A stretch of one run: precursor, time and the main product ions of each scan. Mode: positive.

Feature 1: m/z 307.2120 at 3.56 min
99.9871 51
107.0515 47
137.0579 48
167.0749 42
172.9570 48
179.0020 41
198.0318 52
265.0728 42
305.2067 71
305.2484 100

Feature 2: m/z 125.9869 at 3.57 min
75.0298 13
83.0480 12
84.9585 100
99.9773 9
102.9729 12
109.0976 9
112.0298 17
115.0443 12

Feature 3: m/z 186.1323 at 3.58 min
84.9594 37
141.9661 19
143.9940 51
145.0498 15
145.1045 39
161.9706 15
163.1131 100
164.1174 21
164.9833 15
181.1262 21

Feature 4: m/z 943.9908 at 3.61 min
136.0764 12
270.9100 13
342.0290 12
376.9927 12
377.3600 15
404.2014 11
509.8590 13
584.7883 11
614.5457 13
943.9880 100

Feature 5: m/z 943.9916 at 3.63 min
229.9277 12
278.0154 10
329.9092 9
349.2014 11
373.9968 10
502.6696 12
554.3072 12
781.7675 11
921.8179 10
943.9923 100

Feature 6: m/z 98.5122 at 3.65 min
87.0046 100
96.0108 45

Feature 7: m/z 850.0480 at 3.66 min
173.9946 8
245.9799 7
246.9184 7
465.4013 7
631.6862 7
730.1606 8
807.9966 100
808.0641 13
809.0065 16
850.0522 32

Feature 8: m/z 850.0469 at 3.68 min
123.0339 7
227.9264 9
228.9073 8
247.9342 11
276.9782 7
319.9280 8
328.0002 7
807.9996 100
809.0099 18
850.0556 28

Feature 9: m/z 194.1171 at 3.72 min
83.9398 11
89.0580 13
99.9832 11
112.0197 15
136.0442 13
141.9680 15
170.9684 15
175.9998 13
176.0805 11
194.1195 100

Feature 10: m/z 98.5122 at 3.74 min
81.9609 26
86.0070 21
87.0030 100
88.0243 36
94.0297 30
96.0082 46
96.0335 19

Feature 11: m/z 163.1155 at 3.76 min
107.0165 29
126.0323 25
128.0969 23
133.9825 25
137.0566 22
139.9821 35
140.0247 30
140.9884 30
149.0678 70
163.1148 100

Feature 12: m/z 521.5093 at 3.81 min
223.0618 31
229.0493 21
281.0775 22
319.9333 16
343.8517 19
382.9418 18
498.4904 100
507.5051 44
508.0064 33
516.5068 23

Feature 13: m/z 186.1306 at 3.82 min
107.0846 28
125.9904 22
143.9993 21
145.1064 20
162.0100 19
163.1168 100
164.1233 26
178.9245 17
181.1247 37
181.9570 30

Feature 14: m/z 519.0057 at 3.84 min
228.9167 23
248.9105 20
265.9992 21
268.8139 22
398.9959 20
420.3694 26
455.2698 21
498.4935 63
507.4988 100
507.9936 24

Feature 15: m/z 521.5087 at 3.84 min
132.9789 11
210.0586 10
223.0736 14
343.1097 10
475.0348 12
480.4848 21
498.4914 52
498.9947 21
507.4999 100
507.9871 10

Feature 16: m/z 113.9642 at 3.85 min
113.0724 13
113.9654 100
114.0888 16

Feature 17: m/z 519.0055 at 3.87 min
228.9055 20
231.9398 14
321.9303 17
331.1011 14
416.0324 14
418.2856 16
442.9367 16
498.4935 33
498.9885 15
507.5074 100

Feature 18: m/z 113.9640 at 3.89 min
90.9490 24
94.8756 17
100.9906 15
113.9651 100

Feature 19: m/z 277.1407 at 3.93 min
99.1177 24
149.0286 20
171.0320 18
197.1287 21
206.9841 20
228.9478 19
229.9948 20
249.0664 18
251.0291 18
277.1398 100

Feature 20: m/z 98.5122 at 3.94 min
81.0756 11
87.0041 81
96.0110 100

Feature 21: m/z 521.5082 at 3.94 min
127.0758 9
263.0492 12
271.0764 9
303.9752 9
309.3431 10
324.0824 11
498.4840 56
498.7029 11
507.4978 100
508.0028 10

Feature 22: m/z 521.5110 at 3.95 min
175.9670 13
337.0894 14
383.0064 13
403.1125 16
467.0078 12
498.4934 81
498.9983 22
507.4955 100
510.2041 13
519.0090 19

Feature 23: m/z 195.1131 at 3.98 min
99.0439 5
113.9452 5
125.0375 14
135.0459 6
137.0342 6
140.9971 6
153.0907 5
170.9742 11
183.0935 5
195.1163 100

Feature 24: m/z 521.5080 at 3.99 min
352.9924 21
395.4881 33
498.4923 100
498.9932 22
499.2628 21
507.4560 26
507.5007 92
507.9984 42
508.5008 26
516.5018 35

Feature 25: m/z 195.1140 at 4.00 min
98.9946 6
124.0529 5
125.0439 6
135.0428 13
151.0685 6
153.0739 6
172.0431 6
177.1265 5
178.0575 6
195.1146 100

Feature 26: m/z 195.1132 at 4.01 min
135.0427 12
135.1216 5
142.0330 5
154.9455 10
170.9785 7
172.0784 7
173.0016 5
185.1097 8
191.2184 5
195.1133 100

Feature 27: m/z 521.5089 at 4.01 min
192.0588 18
276.0575 19
301.0256 19
309.2628 18
441.0460 19
451.4879 27
454.9990 19
489.4929 27
498.4951 100
507.4946 73

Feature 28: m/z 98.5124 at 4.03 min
75.0261 61
86.0069 65
87.0039 100
88.0232 48
96.0103 83

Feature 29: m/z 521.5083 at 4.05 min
95.0115 16
137.9836 16
165.9995 16
235.1624 20
282.1794 21
451.5026 18
477.3018 19
498.4946 100
507.5027 70
508.0031 38

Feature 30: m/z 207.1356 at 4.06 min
150.0744 4
151.0764 5
160.0128 5
165.1141 4
168.0571 5
177.0238 6
182.1289 5
183.0347 5
197.1267 6
207.1375 100

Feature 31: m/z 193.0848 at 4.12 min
97.9379 31
99.9906 33
123.0563 33
135.0438 56
148.1214 28
160.0575 36
170.9704 68
174.1396 33
178.0571 39
193.0846 100

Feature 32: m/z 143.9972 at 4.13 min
99.0645 39
109.0254 57
120.0400 75
121.9801 54
122.0156 48
123.0397 78
127.0409 100
127.0743 93
131.0566 46
144.0000 55

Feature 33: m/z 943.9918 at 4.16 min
184.0052 10
266.9602 10
305.1181 9
445.9620 13
507.9349 10
582.0068 9
666.3710 11
688.8435 9
746.6616 10
943.9867 100

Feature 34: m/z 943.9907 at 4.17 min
238.9332 8
292.9798 11
324.0172 8
401.8695 7
689.0171 7
718.3605 7
805.0288 7
907.7452 7
914.4725 9
943.9963 100

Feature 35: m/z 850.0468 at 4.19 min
225.9374 5
227.9286 7
246.9157 4
248.9147 6
319.9327 8
635.9738 5
675.9630 6
808.0019 100
809.0001 14
850.0485 5

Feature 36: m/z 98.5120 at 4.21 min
87.0028 100
96.0087 88

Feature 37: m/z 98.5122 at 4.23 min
76.0163 20
87.0062 45
94.0268 18
96.0096 100

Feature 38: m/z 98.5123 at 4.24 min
80.9751 11
87.0042 100
88.0247 15
89.0661 5
90.0285 10
95.0112 18
96.0094 67

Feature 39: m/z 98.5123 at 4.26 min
77.9988 13
79.9818 12
86.0090 12
86.9478 13
87.0041 100
88.0228 18
90.9450 9
96.0093 49
97.0077 11

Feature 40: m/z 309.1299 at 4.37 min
97.1021 13
117.0929 17
123.1209 15
165.0892 22
171.0169 12
179.1041 18
267.1054 12
307.0338 14
307.1974 13
309.1309 100

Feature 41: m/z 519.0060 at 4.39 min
167.9416 21
215.9914 17
247.9238 17
312.8301 19
321.9312 19
404.4793 20
498.0180 17
498.4964 72
507.4605 33
507.4943 100

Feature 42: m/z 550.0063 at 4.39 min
95.0110 24
115.9575 51
197.0510 23
248.9241 21
342.9557 29
395.4781 19
507.4976 31
518.9943 18
526.9911 100
527.4973 31

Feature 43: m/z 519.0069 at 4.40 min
204.9314 14
207.9348 15
250.9161 15
329.1635 18
388.8864 16
433.9359 18
480.0266 14
498.5101 29
499.0000 14
507.5034 100

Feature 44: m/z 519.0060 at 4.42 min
179.9904 16
225.0455 16
320.9159 15
328.8932 16
435.9699 21
454.0568 15
498.4896 100
499.0053 16
507.4969 88
517.0026 16

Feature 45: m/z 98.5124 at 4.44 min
79.0164 9
86.0058 36
86.9972 49
94.0253 31
96.0099 100

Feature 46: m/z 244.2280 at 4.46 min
100.0773 16
113.0563 16
113.9722 18
156.9966 16
165.0603 18
196.1784 16
201.0722 15
226.2190 96
227.2266 26
244.2320 100

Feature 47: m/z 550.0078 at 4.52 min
115.9588 21
184.9887 17
451.4948 24
470.9888 34
518.4689 20
518.9993 20
526.9968 100
527.4904 33
527.9886 21
537.4915 17

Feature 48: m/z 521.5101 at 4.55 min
215.0320 14
281.1741 15
336.0154 15
339.9448 20
376.9819 16
498.4944 69
498.6799 16
507.5021 100
510.0096 29
519.0143 22

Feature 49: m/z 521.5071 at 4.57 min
199.1517 15
279.0426 15
299.9225 15
366.0172 14
458.9987 18
480.4598 14
498.4942 40
507.4974 100
507.9983 25
516.5066 16

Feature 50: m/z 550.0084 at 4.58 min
110.0743 26
133.9675 31
381.1066 28
498.4954 27
507.5010 58
519.0104 26
527.0007 100
527.5085 30
528.0057 26
540.4998 36

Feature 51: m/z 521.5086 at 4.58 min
102.0654 14
149.9478 14
350.9789 14
426.0464 15
462.4799 17
463.1632 16
498.4940 100
498.9849 28
507.4998 86
508.9665 21

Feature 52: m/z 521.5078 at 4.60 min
286.0444 15
311.9435 16
329.9666 14
417.7040 14
436.4525 14
452.1921 15
498.4995 100
499.0002 27
507.4946 55
508.0051 29

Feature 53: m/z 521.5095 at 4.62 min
166.0112 18
229.9248 18
321.9289 28
454.9792 21
498.4896 97
498.9778 39
499.4977 21
507.4983 100
507.9865 29
508.4980 37

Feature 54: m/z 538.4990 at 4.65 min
150.0091 20
164.9267 24
321.9193 24
371.1013 44
460.0028 23
480.4820 20
498.4946 53
507.5002 100
510.0026 32
516.4921 40

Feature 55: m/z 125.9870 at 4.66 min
84.9594 100
85.9612 5
102.9730 11
108.9870 7
109.0280 7
109.1027 5
115.0063 7
124.0224 10

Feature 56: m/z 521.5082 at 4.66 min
153.0111 19
247.9290 19
277.1464 20
368.9126 20
473.9680 19
498.4931 25
499.4883 32
507.5022 100
508.0076 24
516.5099 19

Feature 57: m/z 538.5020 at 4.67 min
442.9763 14
451.4826 10
468.4569 10
498.4961 100
498.9947 17
507.5015 67
508.0006 22
510.0047 13
519.0081 17
528.4873 10

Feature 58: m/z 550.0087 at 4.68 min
95.0105 27
115.9574 25
480.4500 16
486.0038 18
507.5078 32
519.0076 23
526.9894 100
527.4933 25
531.4997 29
540.5094 24

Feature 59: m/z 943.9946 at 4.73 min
120.0810 11
296.1659 11
321.9237 10
466.3448 10
470.4895 11
506.7941 13
607.8877 11
623.1866 12
843.8331 11
943.9886 100

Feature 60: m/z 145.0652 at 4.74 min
84.9613 31
85.0380 14
104.0475 10
109.0653 13
121.9661 47
122.0189 20
125.9878 10
127.0766 13
145.0674 100

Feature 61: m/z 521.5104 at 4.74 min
205.1021 14
228.9070 20
249.0759 16
257.9525 21
264.0603 13
451.4943 25
480.4668 17
498.4939 27
507.4979 100
508.0105 25

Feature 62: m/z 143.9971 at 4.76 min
84.9614 100
85.0644 23
104.0084 26
116.0027 31
117.0731 27
121.9679 22
122.0141 29
125.0221 16

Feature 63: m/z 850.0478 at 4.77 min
227.9254 6
320.9225 4
327.9102 5
339.9428 6
359.0728 5
563.9741 5
725.0751 4
808.0013 100
809.0080 23
850.0495 21

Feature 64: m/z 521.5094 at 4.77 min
194.9662 23
251.1011 17
323.0302 16
406.2196 20
428.1820 16
483.2648 17
497.0270 15
498.4934 100
507.5032 63
508.0111 20

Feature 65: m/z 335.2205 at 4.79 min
164.0191 100
169.0180 42
183.0735 41
231.0005 39
287.0789 37
297.1133 45
299.0783 42
303.1451 46
313.0663 44
333.2051 58

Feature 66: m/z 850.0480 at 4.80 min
175.9885 5
225.9316 5
228.9131 5
245.9314 5
586.3829 5
675.9807 7
808.0007 100
808.9988 17
809.0553 7
850.0580 28

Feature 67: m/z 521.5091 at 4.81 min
182.9222 13
297.0244 14
359.0713 13
386.4702 22
433.9489 14
498.4932 76
498.9939 23
507.4969 100
508.0032 19
517.5058 15

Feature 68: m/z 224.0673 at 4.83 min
99.0040 40
165.0931 41
172.0612 64
177.0864 39
185.9623 49
190.9693 64
191.0067 41
200.0792 40
207.0331 100
224.0685 93

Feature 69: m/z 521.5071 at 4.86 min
157.9685 14
233.8931 13
279.0826 14
401.2872 14
409.1580 15
442.5017 15
480.4803 21
497.2334 17
498.4983 34
507.4914 100

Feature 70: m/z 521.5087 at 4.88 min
423.1816 15
442.4589 14
478.4966 13
480.4884 16
490.2001 12
498.4936 69
498.6854 14
499.4970 20
507.5006 100
508.0081 23

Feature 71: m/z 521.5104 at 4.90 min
156.9322 18
177.0507 15
281.0537 15
342.9131 20
383.0903 15
395.4761 25
451.4926 30
456.0120 18
498.4898 51
507.5042 100

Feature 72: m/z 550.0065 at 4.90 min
115.9627 20
453.9515 25
483.0235 14
498.4982 22
507.4953 61
507.9944 31
509.9978 18
526.5068 18
526.9982 100
527.5225 22

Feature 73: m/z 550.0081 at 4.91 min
115.9571 32
448.4973 23
453.9398 20
498.4890 44
499.0014 19
507.5045 68
518.5159 23
526.9993 100
527.4999 22
545.9550 25

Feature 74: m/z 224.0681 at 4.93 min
107.0867 64
151.1275 71
177.9587 78
188.0118 60
191.0005 60
207.0306 88
209.0140 100
217.2423 58
218.9749 59
224.0677 69

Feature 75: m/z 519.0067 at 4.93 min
149.0475 20
174.0672 19
201.0219 22
289.9364 26
395.4820 19
439.0071 20
456.9495 20
507.4557 33
507.4991 100
508.0023 19

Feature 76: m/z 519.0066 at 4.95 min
280.9918 12
293.0641 15
299.0624 14
324.9895 15
331.0674 15
387.3920 17
486.5401 12
498.4893 22
507.4976 100
508.0109 13

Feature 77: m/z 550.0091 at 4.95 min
115.9613 23
379.0645 25
507.5046 37
507.9897 25
518.5029 28
519.5040 33
526.5010 26
526.9972 100
537.0086 30
538.5059 23

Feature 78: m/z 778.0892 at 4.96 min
411.0755 13
439.0946 12
637.9788 13
641.8943 13
653.3478 13
693.3250 13
693.9906 100
694.5478 12
694.9969 13
736.0302 26

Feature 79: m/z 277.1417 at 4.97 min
95.0870 15
147.9483 13
197.0925 11
207.0288 16
226.0989 19
234.0209 12
234.8907 12
264.2004 14
275.1329 16
277.1414 100

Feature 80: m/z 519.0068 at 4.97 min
136.0057 20
189.0853 13
439.2065 13
451.4962 23
460.0432 13
498.4870 55
498.6696 15
507.4966 100
507.9972 19
516.4930 17

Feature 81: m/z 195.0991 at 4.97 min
90.0611 14
98.8858 9
122.9960 10
135.0454 100
153.0686 22
154.9415 7
159.0819 16
171.9758 11
177.1356 9
180.0661 11

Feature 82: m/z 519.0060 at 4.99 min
125.0873 19
132.9454 18
166.0558 26
232.0313 19
276.8797 28
331.0051 19
399.0189 20
408.9357 19
498.4991 28
507.5024 100

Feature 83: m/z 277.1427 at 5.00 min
84.0817 5
97.1010 4
109.0981 4
150.1268 4
165.0576 4
180.9118 4
199.0640 4
229.9963 9
264.9486 5
277.1438 100

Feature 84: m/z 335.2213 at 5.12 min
151.0094 18
181.0391 23
207.0945 17
235.1780 37
249.0950 20
256.1721 18
277.1775 17
323.0446 17
333.2137 29
335.2193 100

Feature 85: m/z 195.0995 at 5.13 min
123.1212 34
133.0887 51
135.0451 100
147.0675 26
151.0421 27
154.9434 32
154.9670 69
164.0280 49
173.9797 37
178.0634 30

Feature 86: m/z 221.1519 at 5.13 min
107.0577 53
124.0024 59
131.0888 69
179.1243 100
190.9975 45
197.1253 78
202.0920 52
207.0336 52
210.9257 64
221.1537 83

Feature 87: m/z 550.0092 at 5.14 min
113.9613 18
281.0264 19
365.1655 18
441.7997 19
498.4892 40
507.4966 53
526.9965 100
527.5000 34
527.9841 20
541.0030 24

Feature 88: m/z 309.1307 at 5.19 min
138.0690 17
140.0155 15
169.9943 15
189.1050 20
213.0876 18
268.9941 22
293.2100 15
307.1906 24
307.2123 51
309.1345 100

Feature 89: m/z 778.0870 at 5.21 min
210.0964 15
285.1556 15
289.9332 16
359.8620 16
393.4832 17
446.9829 15
693.9863 100
694.9875 24
736.0367 37
737.1134 19

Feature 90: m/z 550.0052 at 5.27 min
115.9615 18
245.9444 17
470.9908 22
498.5005 21
507.4549 17
507.5030 15
518.5098 30
519.0049 36
526.9902 100
527.9874 16

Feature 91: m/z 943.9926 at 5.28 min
160.0117 19
293.2084 17
348.8764 22
453.1306 16
494.9893 19
730.0781 23
789.4484 18
890.4024 17
940.5719 17
943.9933 100

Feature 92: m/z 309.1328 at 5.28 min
118.9985 17
129.0665 14
154.9467 12
159.0329 17
171.0169 14
251.9462 13
291.1872 21
293.2085 32
307.2172 13
309.1334 100

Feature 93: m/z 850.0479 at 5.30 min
164.9572 9
211.9296 5
245.9394 7
431.9495 8
563.9692 6
587.0478 6
646.9107 6
808.0015 100
809.0032 21
850.0512 30

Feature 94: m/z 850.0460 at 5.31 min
228.9078 6
245.9374 4
412.9378 4
675.9742 6
694.0102 5
807.9204 3
808.0028 100
809.0092 19
810.0189 4
850.0438 14

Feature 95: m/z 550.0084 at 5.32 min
113.9661 17
115.9608 30
498.4834 48
507.5059 35
518.5207 16
526.4952 20
526.9889 100
527.5002 50
531.5038 32
537.0009 22

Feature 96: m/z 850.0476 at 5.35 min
155.9851 6
210.9205 6
245.9347 7
299.9192 6
319.9423 11
543.9659 6
675.9780 11
807.9999 100
808.9985 24
850.0463 26

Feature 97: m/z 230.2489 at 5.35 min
94.0641 8
111.0836 7
123.1138 11
145.0209 6
156.0733 7
181.9992 6
201.0387 6
211.1680 6
225.0315 6
230.2499 100

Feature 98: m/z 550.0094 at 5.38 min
115.9617 34
321.9232 20
368.9687 21
471.9837 20
507.5039 69
508.9686 20
519.0117 39
526.4946 37
526.9937 100
530.0007 24

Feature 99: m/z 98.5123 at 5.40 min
79.0165 20
82.9953 21
83.9969 26
85.0203 15
87.0050 100
88.0233 48
90.0065 25
96.0107 99

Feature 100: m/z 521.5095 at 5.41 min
257.0375 12
320.1516 13
410.3673 14
415.1117 13
432.9461 12
498.4865 57
504.3912 12
507.5029 100
508.0114 12
510.0044 15

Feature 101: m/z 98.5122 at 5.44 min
77.9994 10
87.0045 100
87.9832 9
88.0061 7
95.0125 10
96.0096 53

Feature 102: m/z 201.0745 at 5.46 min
119.9884 15
126.0343 21
133.0325 16
145.0667 100
145.0997 15
146.0673 29
158.9637 38
166.0543 25
175.0583 16
185.1100 15

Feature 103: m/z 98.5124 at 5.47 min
86.0278 13
87.0030 40
88.0232 56
96.0100 100

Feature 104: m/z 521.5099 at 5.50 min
79.0212 21
175.9924 17
226.0866 19
229.9184 36
359.0601 18
433.9504 22
465.9451 19
498.5022 100
507.4995 33
507.9935 24

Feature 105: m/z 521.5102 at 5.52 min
157.0285 16
391.1449 15
393.8658 20
396.9133 15
480.1152 16
497.8214 15
498.4965 40
498.9955 27
507.4948 100
507.9976 27

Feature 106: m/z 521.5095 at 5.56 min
159.0653 23
198.9346 22
250.8596 24
376.9150 22
478.8875 21
484.2562 20
498.4936 100
499.5117 26
507.4974 70
507.9851 34

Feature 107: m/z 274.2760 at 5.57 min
127.0863 5
187.0055 5
215.0430 5
217.0959 5
234.1033 5
235.0116 5
241.0380 6
256.2644 10
266.7087 5
274.2775 100

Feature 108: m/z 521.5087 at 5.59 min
135.0031 17
151.0088 16
175.9899 31
377.0168 21
411.4072 18
498.4946 81
498.9735 16
507.4950 100
508.0282 27
516.5046 21

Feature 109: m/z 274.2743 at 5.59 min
74.9769 5
99.9846 6
131.9720 5
189.0905 6
190.9883 5
235.9039 7
239.9522 7
254.2521 8
256.2596 9
274.2773 100

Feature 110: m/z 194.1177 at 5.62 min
135.0461 43
136.0449 17
140.0150 17
152.9904 16
170.9727 23
176.9397 16
183.0635 19
189.1104 17
190.9634 17
194.1155 100

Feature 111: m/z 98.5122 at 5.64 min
77.9973 18
79.0189 19
87.0052 94
90.9522 13
96.0102 100

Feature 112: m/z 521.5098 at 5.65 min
113.0605 19
194.9536 17
229.9697 21
286.2037 16
299.0563 17
322.9657 18
382.9497 17
458.1180 17
498.5008 54
507.5006 100

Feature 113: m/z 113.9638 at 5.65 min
113.0210 10
113.9635 100
114.0271 13
114.0569 21
114.0916 30

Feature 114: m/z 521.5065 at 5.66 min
170.9750 11
174.8814 12
199.1866 13
371.9747 11
395.4791 11
402.8719 12
498.4883 31
498.9987 14
507.4968 100
507.9797 16

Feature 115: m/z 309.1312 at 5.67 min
171.0095 67
187.9419 70
198.1332 50
202.2211 61
219.1398 58
233.0250 50
237.1483 79
241.0744 54
290.8752 50
293.2082 100

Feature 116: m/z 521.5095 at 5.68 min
159.0017 15
262.0607 16
339.9783 14
370.1441 15
498.4978 100
507.3226 22
507.4958 56
508.0013 28
508.5032 18
516.4938 32

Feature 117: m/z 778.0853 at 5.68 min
227.9282 14
326.9779 16
361.0025 19
380.9481 19
401.8045 14
526.2954 18
579.9798 14
678.8860 14
693.9980 100
736.0451 21

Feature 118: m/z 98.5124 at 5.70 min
77.9989 29
82.0273 36
82.9980 61
87.0038 100
96.0076 39
97.0090 32

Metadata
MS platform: maXis 4G
Sample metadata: run type: blank
Data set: Nobel twin study blood plasma
Tags: blood, serum, twins, NAFLD, Cirrhosis
